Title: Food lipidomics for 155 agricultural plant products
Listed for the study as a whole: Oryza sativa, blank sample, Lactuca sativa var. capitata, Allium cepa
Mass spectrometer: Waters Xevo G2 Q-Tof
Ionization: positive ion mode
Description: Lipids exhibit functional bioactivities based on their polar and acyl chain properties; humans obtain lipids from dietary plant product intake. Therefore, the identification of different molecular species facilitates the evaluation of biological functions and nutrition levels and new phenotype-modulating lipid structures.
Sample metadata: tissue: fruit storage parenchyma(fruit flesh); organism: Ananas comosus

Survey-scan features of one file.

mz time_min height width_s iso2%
693.532 5.55 4.1e2 6 -
871.611 5.56 5.5e2 3 -
128.109 5.56 4.2e2 8 -
644.544 5.56 3.4e2 3 -
688.509 5.56 7.1e2 1 -
1037.713 5.56 6.1e2 2 -
811.608 5.56 5.3e2 2 45
689.494 5.56 4.1e2 5 -
667.612 5.56 3.9e2 3 -
167.037 5.56 3.2e2 5 -
841.656 5.56 3.2e2 2 -
802.654 5.56 2.6e2 4 -
816.643 5.56 7.7e2 14 -
690.513 5.56 6.7e2 7 -
893.549 5.56 4.2e2 4 -
664.589 5.57 2.8e2 1 -
719.544 5.57 7.9e2 2 -
831.703 5.57 4.8e2 2 -
450.357 5.57 4.5e2 2 -
596.590 5.57 4.4e2 2 -
1035.781 5.57 3.0e2 2 -
817.655 5.58 5.4e2 4 -
836.634 5.58 5.0e2 5 -
1020.777 5.58 4.9e2 6 -
605.534 5.58 3.4e2 2 -
155.121 5.58 3.3e2 1 -
692.542 5.58 7.1e2 14 -
755.670 5.58 3.9e2 1 -
338.345 5.58 3.5e2 11 -
844.666 5.58 3.4e2 4 -
830.653 5.59 1.0e3 2 -
693.521 5.59 7.3e2 9 -
788.611 5.59 6.4e2 5 -
190.952 5.59 5.7e2 2 -
719.531 5.59 4.8e2 5 -
852.686 5.59 3.5e2 3 -
139.124 5.59 3.4e2 6 -
1020.747 5.59 6.0e2 3 -
762.589 5.59 5.3e2 5 -
852.667 5.59 4.5e2 3 -
